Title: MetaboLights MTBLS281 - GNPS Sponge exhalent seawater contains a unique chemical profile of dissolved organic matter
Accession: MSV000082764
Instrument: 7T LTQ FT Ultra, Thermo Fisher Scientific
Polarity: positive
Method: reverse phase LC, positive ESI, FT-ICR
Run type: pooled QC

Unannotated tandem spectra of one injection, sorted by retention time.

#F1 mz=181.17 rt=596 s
80.9901 <4>
107.0039 <3>
108.0621 <3>
109.0179 <3>
121.0587 <6>
123.0085 <100>
124.0888 <4>
124.9931 <6>
135.0183 <9>
135.9784 <3>
139.0422 <10>
139.9893 <4>
149.0424 <3>
153.0161 <18>
162.9981 <53>
164.0746 <42>

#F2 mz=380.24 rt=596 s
162.0822 <5>
178.1354 <3>
180.0946 <23>
210.1821 <8>
257.0733 <4>
280.2441 <3>
318.2841 <5>
334.2865 <15>
335.2628 <5>
336.1869 <17>
337.1760 <5>
344.2065 <12>
345.2212 <5>
348.1213 <9>
352.2064 <7>
362.1254 <100>
363.1646 <26>
370.9831 <4>

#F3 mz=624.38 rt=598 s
483.2307 <5>
543.3203 <4>
545.2739 <8>
552.3900 <6>
553.1280 <5>
562.1406 <14>
570.2206 <12>
571.0869 <44>
579.0683 <9>
580.1925 <22>
581.1760 <5>
588.1610 <13>
589.0369 <13>
591.7272 <6>
606.2021 <100>
607.1402 <41>
614.7661 <9>
615.4048 <10>

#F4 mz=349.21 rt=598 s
159.0172 <3>
215.0945 <98>
216.0314 <8>
228.2088 <3>
276.8138 <9>
287.3284 <3>
289.1888 <3>
303.1372 <10>
304.2337 <4>
305.2389 <4>
313.1105 <5>
314.1727 <4>
330.1701 <3>
331.1190 <49>
332.1005 <7>
340.2688 <100>
340.8308 <15>
343.2864 <4>

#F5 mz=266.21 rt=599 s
125.9643 <3>
138.0988 <4>
168.1758 <2>
178.0546 <5>
192.0488 <13>
194.1858 <2>
203.1313 <3>
206.0565 <10>
206.9801 <2>
220.0939 <16>
222.0243 <4>
223.0006 <4>
224.1470 <3>
230.1236 <3>
234.2459 <2>
238.0060 <7>
248.0826 <100>
249.1310 <8>

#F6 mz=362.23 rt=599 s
205.0540 <3>
220.0550 <14>
276.1893 <4>
300.2473 <7>
302.1647 <9>
303.2394 <3>
316.1531 <17>
317.2039 <5>
318.1141 <17>
319.0449 <6>
320.1592 <4>
326.1719 <7>
326.9599 <8>
330.0928 <4>
332.2166 <4>
343.2358 <9>
344.1244 <100>
345.1287 <29>

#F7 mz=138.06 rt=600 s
68.9157 <10>
93.8689 <2>
94.8956 <3>
95.9233 <100>
96.9703 <27>
109.9586 <36>
111.0294 <6>
119.9373 <52>

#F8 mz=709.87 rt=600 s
536.2579 <6>
621.2678 <5>
630.1059 <6>
637.3233 <4>
647.1044 <5>
648.1708 <5>
649.4832 <7>
663.1296 <10>
664.2330 <8>
665.1387 <14>
666.4721 <17>
672.9937 <9>
673.9737 <6>
677.1530 <10>
678.3443 <8>
691.1285 <82>
692.1680 <100>
700.8256 <11>

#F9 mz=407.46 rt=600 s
273.3149 <3>
317.1622 <3>
329.1856 <3>
343.1959 <5>
344.2313 <12>
345.1829 <7>
347.2035 <7>
361.1069 <16>
362.1223 <9>
363.1740 <22>
364.2312 <8>
371.1858 <18>
372.1517 <9>
375.1598 <6>
379.1881 <4>
389.0633 <100>
390.1248 <68>
391.0924 <7>

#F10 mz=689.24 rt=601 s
460.2357 <4>
504.1436 <4>
532.3470 <4>
534.2734 <4>
609.2905 <7>
626.2621 <10>
627.1423 <23>
643.1855 <5>
644.2739 <14>
645.2039 <16>
646.3107 <5>
652.1985 <8>
653.2850 <12>
657.2092 <9>
670.2363 <54>
671.1630 <100>
672.1942 <19>
680.5181 <6>

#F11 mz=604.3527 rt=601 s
523.4506 <4>
524.2208 <6>
530.4879 <5>
541.1140 <3>
542.1630 <5>
543.2371 <5>
551.1086 <4>
558.1841 <9>
559.0653 <9>
560.2332 <16>
560.8666 <4>
568.1279 <11>
568.9742 <12>
585.7529 <30>
586.2927 <58>
587.1537 <100>
594.7841 <9>
595.7081 <6>

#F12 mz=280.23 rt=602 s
166.1134 <46>
178.0307 <3>
204.1663 <3>
206.1633 <2>
216.0861 <3>
220.1617 <8>
222.1148 <2>
224.2344 <3>
234.1121 <13>
235.0473 <5>
236.1696 <7>
237.0278 <2>
238.1625 <2>
248.2531 <5>
252.1274 <4>
253.1743 <3>
262.1303 <100>
263.0129 <8>

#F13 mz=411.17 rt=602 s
346.0455 <3>
347.1051 <7>
348.3730 <6>
349.1479 <9>
350.2516 <4>
351.1547 <10>
365.0737 <13>
366.3328 <4>
367.1176 <10>
375.1272 <17>
376.2059 <4>
379.1125 <8>
381.3059 <6>
383.1326 <6>
392.3065 <31>
393.0605 <100>
394.1635 <14>
402.2104 <4>

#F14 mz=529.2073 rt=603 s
321.1124 <82>
338.1233 <100>
466.1156 <13>
467.3264 <2>
483.1424 <14>
484.1627 <58>
485.2809 <4>
493.1386 <5>
494.1817 <2>
495.1479 <7>
500.7408 <5>
501.2409 <100>
510.2205 <11>
511.2347 <35>
512.1653 <73>

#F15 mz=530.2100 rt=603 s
321.1741 <65>
322.1142 <36>
338.0885 <98>
339.1534 <42>
466.1708 <7>
467.1633 <8>
483.0511 <6>
484.1971 <45>
485.1485 <42>
486.1655 <6>
494.2752 <10>
495.0838 <9>
501.2321 <72>
502.2228 <64>
511.1908 <17>
512.1747 <100>
513.1613 <61>
520.8528 <7>

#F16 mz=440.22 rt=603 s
176.0630 <9>
178.1501 <11>
220.1814 <39>
221.1525 <6>
262.1877 <7>
263.1372 <9>
276.1139 <7>
334.1969 <29>
378.1975 <100>
379.2146 <25>
392.2390 <5>
396.1799 <13>
404.1554 <6>
410.1824 <61>
411.1395 <14>
421.2561 <9>
422.1529 <50>
423.1067 <13>

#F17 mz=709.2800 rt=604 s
574.4225 <4>
590.7205 <6>
592.2955 <4>
627.4676 <4>
628.8950 <7>
635.4958 <3>
647.1196 <11>
649.4263 <3>
665.3350 <12>
673.0914 <20>
674.1873 <9>
677.3411 <8>
678.0803 <6>
678.9318 <7>
681.7807 <6>
690.3887 <22>
691.1773 <100>
692.1506 <16>

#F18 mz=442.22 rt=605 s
176.1177 <11>
178.1019 <12>
220.1631 <45>
221.1244 <16>
263.1454 <10>
334.1644 <25>
335.2149 <12>
379.2363 <55>
380.2109 <100>
381.1603 <19>
397.2687 <9>
398.2719 <17>
411.2264 <32>
412.2380 <54>
413.2166 <15>
423.2400 <22>
424.1954 <60>
425.1731 <13>

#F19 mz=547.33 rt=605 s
176.9999 <14>
221.1203 <10>
265.1359 <10>
308.9642 <12>
352.9674 <9>
371.2412 <6>
420.2046 <6>
441.1691 <8>
459.2192 <17>
485.2008 <10>
501.1281 <7>
503.2011 <41>
504.3290 <6>
511.1496 <14>
512.0575 <9>
529.1385 <100>
530.2264 <54>
538.1590 <6>

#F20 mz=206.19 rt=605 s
106.9823 <3>
121.0604 <5>
134.9738 <5>
135.9686 <2>
147.1092 <5>
149.0677 <5>
149.9700 <12>
160.0240 <4>
162.0540 <8>
163.1483 <7>
164.0108 <59>
176.0339 <8>
178.0385 <7>
187.9775 <37>
189.1759 <4>
191.1852 <100>

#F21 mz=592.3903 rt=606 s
176.9907 <4>
221.0227 <3>
265.0969 <4>
309.1136 <3>
353.1640 <3>
397.1630 <2>
415.1479 <3>
459.2193 <4>
503.2019 <4>
530.2502 <3>
546.5712 <3>
547.1337 <100>
548.2045 <4>
549.1981 <3>
556.1130 <5>
557.0949 <3>
574.1570 <18>
575.1276 <11>

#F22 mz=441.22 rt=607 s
176.1220 <12>
178.1156 <13>
220.1121 <46>
221.1502 <9>
262.1278 <12>
263.0972 <13>
276.1187 <10>
334.2490 <33>
378.1508 <100>
379.1876 <41>
380.1555 <53>
396.0510 <10>
410.1828 <55>
411.1994 <23>
412.2105 <31>
422.2886 <23>
423.1966 <29>
424.1342 <19>

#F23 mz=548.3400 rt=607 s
177.0066 <14>
221.1272 <12>
265.0334 <14>
309.0314 <11>
353.0724 <11>
459.2529 <14>
460.1097 <8>
485.1651 <8>
486.2848 <10>
502.3012 <7>
503.2596 <19>
504.2566 <31>
505.1687 <7>
512.2215 <10>
513.0933 <9>
529.1644 <8>
530.1445 <100>
531.1425 <42>

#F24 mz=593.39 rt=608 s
177.0305 <4>
221.0740 <4>
265.0400 <2>
309.1320 <5>
310.0463 <2>
415.2425 <2>
441.1998 <2>
459.2312 <5>
503.2487 <5>
532.1738 <3>
533.0811 <3>
547.1811 <100>
548.1738 <65>
549.0432 <7>
556.8116 <3>
558.1967 <7>
575.1337 <42>
576.2263 <12>

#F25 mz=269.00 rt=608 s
94.9792 <5>
122.9444 <8>
141.0250 <100>
180.1016 <12>
181.0800 <3>
208.1342 <5>
210.1005 <10>
222.1296 <5>
223.1902 <10>
224.1298 <4>
225.1020 <10>
227.0150 <3>
232.1988 <4>
233.0821 <8>
241.1262 <4>
250.0906 <22>
251.0836 <68>
252.0566 <4>

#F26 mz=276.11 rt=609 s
118.9799 <4>
176.1376 <7>
189.2095 <4>
202.0544 <7>
204.0952 <4>
206.0450 <4>
216.0919 <11>
220.2281 <5>
227.2636 <4>
230.0516 <17>
232.1398 <9>
234.1029 <37>
240.0795 <5>
246.1482 <5>
248.0637 <8>
257.0830 <11>
258.0630 <100>
259.0424 <9>

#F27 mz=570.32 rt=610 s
452.3243 <4>
490.2260 <3>
508.1220 <5>
509.4156 <6>
510.1892 <3>
524.1788 <7>
525.3783 <4>
526.2203 <18>
527.1589 <6>
534.1162 <15>
535.0757 <12>
538.2834 <3>
551.3276 <14>
552.1860 <100>
553.2784 <30>
555.9089 <4>
561.2824 <8>
568.7556 <9>

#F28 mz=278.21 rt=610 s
135.0595 <3>
147.1130 <3>
174.0921 <6>
201.0223 <5>
204.1664 <4>
218.1257 <3>
225.0525 <3>
232.0549 <12>
233.1412 <7>
234.1409 <6>
235.0618 <5>
236.0799 <9>
242.2496 <3>
243.0689 <6>
249.2619 <5>
250.1176 <5>
260.0775 <100>
261.1133 <17>

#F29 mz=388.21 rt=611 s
142.9701 <10>
159.0164 <16>
181.0518 <8>
190.0169 <29>
196.9583 <7>
207.0449 <8>
225.0486 <6>
242.1742 <7>
258.1124 <39>
271.1380 <46>
289.1365 <6>
342.0966 <14>
344.0958 <100>
346.1564 <17>
352.2209 <6>
360.1679 <19>
370.1082 <63>
371.0394 <10>

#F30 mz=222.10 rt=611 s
87.9100 <11>
116.0764 <7>
129.9950 <14>
144.0817 <3>
148.0319 <46>
162.0673 <5>
164.1356 <3>
176.0264 <12>
177.0960 <4>
178.0597 <5>
179.0404 <3>
180.0964 <10>
189.9681 <6>
193.1393 <3>
194.1054 <9>
203.0466 <14>
204.0237 <100>
205.0009 <6>

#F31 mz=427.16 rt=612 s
283.2835 <3>
330.2891 <4>
347.2763 <4>
363.2368 <6>
364.2042 <6>
365.0907 <5>
381.0453 <17>
382.2640 <10>
383.1793 <17>
383.7982 <4>
390.9407 <13>
392.0710 <9>
395.0061 <6>
399.1202 <4>
408.2570 <28>
409.1358 <100>
410.1947 <21>
418.3347 <4>

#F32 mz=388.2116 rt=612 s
159.1190 <7>
160.0241 <9>
190.0368 <9>
191.0976 <12>
259.1537 <18>
271.0909 <10>
272.1904 <30>
327.1908 <11>
329.2900 <8>
343.1658 <18>
344.0375 <13>
345.1512 <75>
347.0625 <12>
353.1292 <14>
361.2679 <17>
371.0975 <100>
372.2115 <16>
379.8458 <6>

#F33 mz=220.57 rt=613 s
148.0429 <5>
160.0651 <5>
161.0090 <7>
162.0777 <4>
162.9429 <4>
164.1166 <6>
174.0074 <13>
174.9090 <9>
176.0375 <12>
176.9292 <12>
178.0321 <18>
178.9726 <13>
190.1011 <7>
192.0408 <23>
192.9725 <16>
201.9991 <100>
203.0052 <93>
204.0947 <11>

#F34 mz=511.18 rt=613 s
383.2756 <7>
401.0473 <4>
413.1891 <4>
431.4061 <5>
450.3515 <4>
457.0401 <6>
465.1900 <5>
466.2140 <10>
467.1053 <16>
474.3288 <7>
475.1413 <12>
476.0274 <5>
479.1457 <5>
492.2366 <37>
493.0791 <100>
494.2118 <19>
501.9397 <12>
502.8566 <4>

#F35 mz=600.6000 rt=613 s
538.0706 <8>
540.3550 <4>
541.0575 <5>
547.0925 <4>
554.0391 <6>
555.1951 <4>
556.2582 <12>
557.1979 <10>
564.2353 <16>
565.1892 <17>
569.0671 <7>
573.1953 <4>
577.9957 <5>
581.6786 <10>
582.2599 <100>
583.1880 <56>
590.7523 <7>
591.3409 <4>

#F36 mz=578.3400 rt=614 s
323.0860 <3>
411.2567 <2>
514.9276 <2>
516.3851 <3>
517.2783 <4>
524.9468 <4>
531.9304 <3>
533.1576 <3>
534.2131 <5>
542.2083 <10>
543.0663 <10>
559.2969 <8>
560.1882 <52>
561.1412 <100>
562.1369 <3>
569.2542 <3>

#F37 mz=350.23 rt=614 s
125.0587 <3>
166.0944 <5>
172.0300 <6>
288.2253 <3>
289.2780 <3>
290.1486 <7>
291.2007 <3>
292.2323 <3>
297.1070 <2>
304.1479 <16>
305.1181 <11>
306.1676 <13>
314.1932 <9>
315.2131 <4>
318.0804 <3>
322.1320 <6>
332.1130 <100>
333.0806 <26>

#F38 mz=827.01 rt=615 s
543.8161 <8>
687.0895 <9>
696.8659 <11>
762.7005 <9>
764.1985 <10>
765.2035 <9>
766.4644 <8>
773.3470 <8>
782.0880 <9>
782.6671 <18>
783.2247 <35>
790.3082 <13>
791.2438 <21>
794.2307 <9>
795.2628 <9>
808.1992 <96>
809.1564 <100>
810.5381 <7>

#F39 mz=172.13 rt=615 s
83.0085 <3>
84.0083 <3>
88.9757 <4>
89.9042 <3>
111.9761 <6>
113.0462 <3>
125.8940 <2>
129.9352 <6>
144.1287 <3>
153.9271 <20>
154.9796 <100>

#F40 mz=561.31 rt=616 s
383.2923 <4>
463.1752 <5>
471.1365 <5>
481.3452 <4>
498.3794 <5>
499.2596 <10>
501.2213 <6>
507.1877 <6>
515.0292 <9>
516.2342 <8>
517.2052 <24>
518.5089 <6>
525.0818 <20>
526.1888 <11>
542.2899 <15>
543.1739 <100>
544.1773 <39>
552.0539 <14>

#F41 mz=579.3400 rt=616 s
489.3004 <3>
515.0867 <2>
517.1058 <8>
518.0374 <7>
533.1973 <6>
534.2778 <3>
535.2578 <14>
536.2531 <5>
543.0763 <16>
544.2018 <10>
547.2685 <4>
557.1058 <3>
560.2266 <4>
561.1216 <100>
562.1380 <64>
563.0469 <2>
570.3386 <3>
571.2942 <3>

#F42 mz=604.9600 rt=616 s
541.1279 <9>
542.0197 <7>
543.2653 <9>
551.0672 <5>
555.2792 <5>
558.2047 <4>
559.1746 <10>
560.2383 <21>
561.2146 <19>
562.2271 <5>
568.1877 <19>
569.1392 <24>
572.0907 <9>
582.8301 <5>
586.2148 <86>
587.1443 <100>
588.2672 <6>
595.8320 <5>

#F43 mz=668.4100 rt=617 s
408.0962 <5>
527.2109 <5>
540.4156 <4>
551.1427 <7>
606.3831 <4>
615.1592 <19>
623.2188 <4>
624.1969 <17>
625.0774 <7>
631.7465 <4>
632.3915 <11>
633.1869 <14>
649.3577 <6>
650.1873 <100>
651.0899 <25>
651.6946 <6>
658.7331 <6>
659.6295 <5>

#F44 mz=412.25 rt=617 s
173.0313 <11>
239.2292 <6>
332.2714 <7>
340.2226 <3>
349.1894 <41>
350.0613 <4>
351.2018 <5>
352.1175 <7>
359.2026 <3>
366.0978 <10>
367.0830 <45>
368.1778 <16>
369.1115 <4>
376.0654 <11>
377.0546 <8>
393.3590 <4>
394.1469 <100>
395.1051 <32>

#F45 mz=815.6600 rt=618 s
357.9958 <4>
485.1851 <5>
683.2518 <4>
712.3199 <3>
733.3683 <3>
735.0419 <6>
741.0332 <3>
744.2229 <3>
750.7379 <3>
753.1638 <10>
770.5495 <4>
771.2045 <9>
777.3589 <4>
779.0871 <18>
783.0317 <8>
785.5439 <4>
797.2592 <100>
798.2424 <18>

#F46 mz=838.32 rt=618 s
730.9500 <5>
750.2327 <4>
758.3395 <9>
759.7492 <4>
775.9364 <4>
776.4496 <5>
777.3712 <4>
793.0334 <9>
794.3887 <13>
795.5742 <4>
803.2884 <7>
806.1677 <11>
810.2019 <5>
810.7833 <4>
820.1951 <100>
820.9612 <5>
825.7273 <5>
829.0949 <4>

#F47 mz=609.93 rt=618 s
503.1371 <5>
529.0818 <4>
530.1260 <5>
547.2004 <11>
548.1128 <12>
564.1849 <6>
565.1730 <21>
566.1384 <16>
573.2493 <22>
574.1785 <21>
574.9068 <6>
577.3399 <5>
578.6674 <6>
580.3013 <5>
591.1718 <100>
592.1827 <86>
593.0403 <10>
601.0693 <5>

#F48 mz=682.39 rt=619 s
594.2646 <5>
606.9062 <7>
611.3444 <5>
620.9922 <8>
628.2939 <5>
633.3140 <6>
637.2792 <7>
638.2750 <28>
639.1608 <6>
646.1993 <14>
647.0847 <11>
650.1314 <9>
660.8464 <5>
663.2490 <8>
664.1338 <100>
665.3420 <25>
666.3167 <5>
672.6724 <7>

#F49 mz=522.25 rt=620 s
394.4098 <4>
440.1696 <3>
459.2462 <4>
460.2123 <5>
461.0183 <3>
476.2214 <6>
478.2892 <11>
479.1684 <5>
485.2752 <4>
486.1732 <16>
487.2842 <9>
490.1610 <5>
491.2965 <5>
492.2548 <4>
503.2373 <7>
504.1344 <100>
505.0706 <24>
513.6179 <11>

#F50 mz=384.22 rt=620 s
216.2506 <3>
238.2613 <7>
256.0400 <3>
271.0159 <4>
304.2796 <3>
320.0782 <3>
322.0953 <5>
324.1636 <4>
325.0674 <6>
336.3293 <4>
338.2593 <8>
339.0771 <8>
340.1907 <13>
348.0838 <13>
349.1133 <14>
356.3584 <4>
366.1671 <100>
367.1109 <61>

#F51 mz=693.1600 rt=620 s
484.9420 <5>
604.1260 <4>
629.0587 <4>
630.3298 <8>
631.3335 <18>
639.2053 <5>
647.3800 <12>
648.2660 <13>
649.1484 <21>
656.3162 <5>
657.1842 <23>
658.1407 <5>
662.3206 <5>
674.2374 <61>
675.2024 <100>
676.1174 <15>
683.7676 <9>
684.4835 <13>

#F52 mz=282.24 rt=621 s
95.0810 <4>
98.0982 <3>
107.0084 <3>
122.9907 <3>
135.1081 <3>
136.9472 <4>
152.0722 <12>
173.0851 <3>
222.1186 <4>
236.2838 <19>
238.0778 <6>
240.2441 <3>
246.1991 <5>
250.1060 <3>
254.0722 <5>
264.2182 <100>
265.1057 <8>
267.1083 <3>

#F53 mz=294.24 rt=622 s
106.9854 <2>
156.0307 <6>
180.1111 <3>
206.2000 <2>
210.1215 <3>
234.0258 <4>
238.0658 <3>
248.0671 <14>
248.9641 <4>
250.0586 <7>
252.1106 <4>
258.1640 <5>
259.1081 <5>
261.9570 <2>
266.2053 <7>
276.0566 <94>
277.0898 <10>
294.2421 <100>

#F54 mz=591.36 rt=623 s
177.0462 <7>
221.1285 <8>
265.0258 <8>
308.9462 <5>
353.1967 <5>
397.2349 <7>
415.3192 <7>
503.3253 <14>
529.2490 <9>
530.1478 <7>
545.1862 <5>
547.1927 <29>
555.1639 <12>
556.2119 <7>
572.2948 <11>
573.1594 <100>
574.2143 <36>
582.5598 <7>

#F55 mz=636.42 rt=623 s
220.8568 <4>
309.2772 <4>
397.1677 <3>
503.1385 <3>
547.1884 <9>
573.3939 <3>
574.2099 <7>
575.2151 <4>
591.2277 <100>
592.2343 <9>
600.1813 <8>
601.1964 <6>
604.2315 <3>
618.1619 <41>
618.7440 <7>
619.2776 <11>
626.5567 <3>
627.4733 <7>

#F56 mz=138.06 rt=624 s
69.0965 <5>
82.0270 <17>
94.0148 <6>
95.0171 <8>
95.8759 <100>
96.8755 <19>
109.8883 <31>
120.0889 <62>
120.9805 <6>

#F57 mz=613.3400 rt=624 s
567.0352 <1>
568.2675 <1>
569.2098 <3>
570.2647 <2>
577.1394 <2>
578.0598 <1>
594.4026 <1>
595.1562 <10>
596.2568 <4>
604.3462 <1>
613.3482 <100>

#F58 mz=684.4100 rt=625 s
227.0881 <10>
323.1951 <3>
454.2553 <13>
471.2971 <3>
553.1933 <3>
570.2467 <38>
604.2583 <2>
622.1998 <4>
640.2702 <8>
648.2624 <9>
649.0718 <2>
666.3737 <100>
667.2413 <8>

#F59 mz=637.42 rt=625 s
221.1182 <5>
309.0820 <5>
353.1715 <4>
397.1468 <7>
398.1685 <6>
503.2950 <4>
565.3486 <6>
575.2396 <11>
591.2123 <82>
592.2571 <100>
593.3533 <14>
594.2196 <8>
601.1290 <17>
607.3332 <4>
618.7173 <15>
619.3101 <67>
620.1479 <24>
627.9471 <5>

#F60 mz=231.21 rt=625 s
88.9991 <2>
128.0634 <8>
143.0130 <3>
170.1265 <100>
189.0441 <2>
199.0816 <68>
203.1910 <4>
213.0285 <16>
214.1494 <31>

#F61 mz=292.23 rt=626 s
123.9295 <2>
166.0928 <100>
246.0175 <4>
248.1104 <4>
274.1011 <18>
275.0473 <3>

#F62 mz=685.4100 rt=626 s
227.0468 <20>
228.0806 <4>
323.3769 <3>
344.2303 <3>
388.2124 <3>
454.2863 <20>
455.3124 <4>
553.3395 <4>
570.2655 <57>
571.3107 <24>
640.4137 <9>
641.3344 <6>
648.3624 <3>
649.3858 <5>
666.3553 <100>
667.2130 <85>
668.1452 <9>
675.8624 <3>

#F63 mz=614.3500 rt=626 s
519.3994 <2>
532.0870 <2>
552.4276 <2>
553.1038 <2>
555.3735 <2>
561.3084 <2>
567.9022 <2>
569.3648 <2>
570.2385 <5>
571.3071 <3>
578.2748 <8>
579.1909 <5>
583.9351 <1>
591.8036 <2>
596.1075 <30>
597.1645 <16>
605.5173 <4>
614.3484 <100>

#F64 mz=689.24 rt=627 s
557.7495 <8>
573.1799 <6>
626.2422 <15>
627.2180 <6>
627.9747 <6>
639.2417 <7>
643.5256 <8>
645.2588 <22>
652.3024 <13>
652.9987 <10>
653.6824 <9>
657.2392 <8>
670.3571 <100>
671.3105 <94>
672.2036 <19>
679.2190 <10>
679.7755 <7>
680.3369 <8>

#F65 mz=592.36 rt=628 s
177.0420 <6>
221.0517 <5>
460.1469 <4>
504.3043 <6>
512.2264 <5>
528.1211 <4>
528.9393 <5>
529.8334 <4>
546.2919 <5>
547.2079 <11>
548.2209 <28>
549.1233 <9>
556.1169 <16>
557.0322 <12>
561.9619 <7>
574.1731 <100>
575.1511 <59>
583.4548 <7>

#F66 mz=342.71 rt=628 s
230.9511 <11>
260.0923 <16>
261.2091 <11>
279.1897 <26>
282.0978 <13>
283.1208 <9>
296.1422 <12>
297.0935 <25>
298.2385 <17>
299.2297 <12>
306.1968 <9>
307.1667 <18>
323.2305 <8>
324.1730 <87>
325.1169 <100>
333.6787 <91>
334.2502 <19>
334.7986 <9>

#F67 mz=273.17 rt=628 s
155.9933 <4>
179.0361 <4>
199.1352 <5>
213.0944 <11>
215.0647 <6>
216.8442 <5>
227.0776 <24>
228.1492 <7>
228.9844 <7>
230.0701 <6>
231.1313 <8>
237.1384 <9>
240.9857 <7>
241.9749 <3>
245.1353 <18>
255.0201 <100>
256.0048 <11>
257.9842 <5>

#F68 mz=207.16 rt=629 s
72.9108 <26>
117.0756 <12>
120.9528 <4>
130.9377 <100>
133.0090 <3>
136.9521 <3>
146.9252 <6>
149.1211 <5>
150.9851 <6>
160.9980 <13>
161.9967 <4>
163.0359 <8>
164.1241 <3>
165.0850 <19>
174.9443 <7>
179.1853 <21>
189.0323 <99>
189.9845 <10>

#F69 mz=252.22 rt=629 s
117.9617 <3>
164.0794 <4>
176.1126 <4>
177.9855 <2>
190.1808 <3>
192.1077 <7>
206.1209 <10>
207.0463 <100>
208.0507 <5>
210.1322 <4>
216.0957 <4>
220.0442 <4>
222.1731 <2>
224.0078 <6>
225.1667 <3>
234.0855 <85>
235.0653 <17>
236.0749 <2>

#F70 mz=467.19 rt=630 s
335.3197 <5>
352.1603 <10>
389.2352 <4>
404.0847 <7>
406.1169 <8>
413.1143 <4>
417.1811 <4>
421.2073 <6>
422.1257 <21>
423.1211 <9>
430.2295 <7>
431.1952 <16>
432.2385 <6>
444.4272 <4>
448.1875 <45>
449.1562 <100>
450.0821 <20>
457.9758 <4>

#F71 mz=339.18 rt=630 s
192.9781 <2>
260.9780 <2>
267.1524 <4>
275.1713 <2>
277.0971 <7>
278.9531 <6>
293.0636 <16>
294.1098 <9>
295.0398 <8>
296.0553 <5>
296.9645 <4>
303.0461 <18>
307.1376 <7>
311.0915 <7>
316.8725 <4>
320.1922 <4>
321.0645 <100>
322.1337 <18>

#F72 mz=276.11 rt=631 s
160.1120 <18>
161.1409 <5>
189.1521 <4>
196.2088 <4>
202.0430 <4>
216.0493 <12>
216.8699 <4>
218.1646 <4>
226.0580 <16>
230.1064 <20>
230.9697 <6>
232.0984 <12>
234.0449 <94>
244.1579 <15>
248.1936 <8>
257.2281 <7>
258.0975 <100>
259.0067 <11>

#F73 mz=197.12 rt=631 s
106.9568 <3>
133.0557 <2>
135.0158 <46>
137.0429 <2>
151.1191 <3>
154.9328 <3>
161.0210 <14>
179.0137 <100>

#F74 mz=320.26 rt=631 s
112.0330 <6>
121.1098 <12>
148.9869 <4>
160.9885 <4>
164.1452 <4>
189.1418 <4>
192.0212 <5>
256.0948 <4>
258.1775 <4>
260.0973 <7>
262.1177 <5>
274.0980 <11>
275.1187 <4>
276.2275 <15>
284.2328 <6>
288.0764 <4>
302.0387 <100>
303.0464 <9>
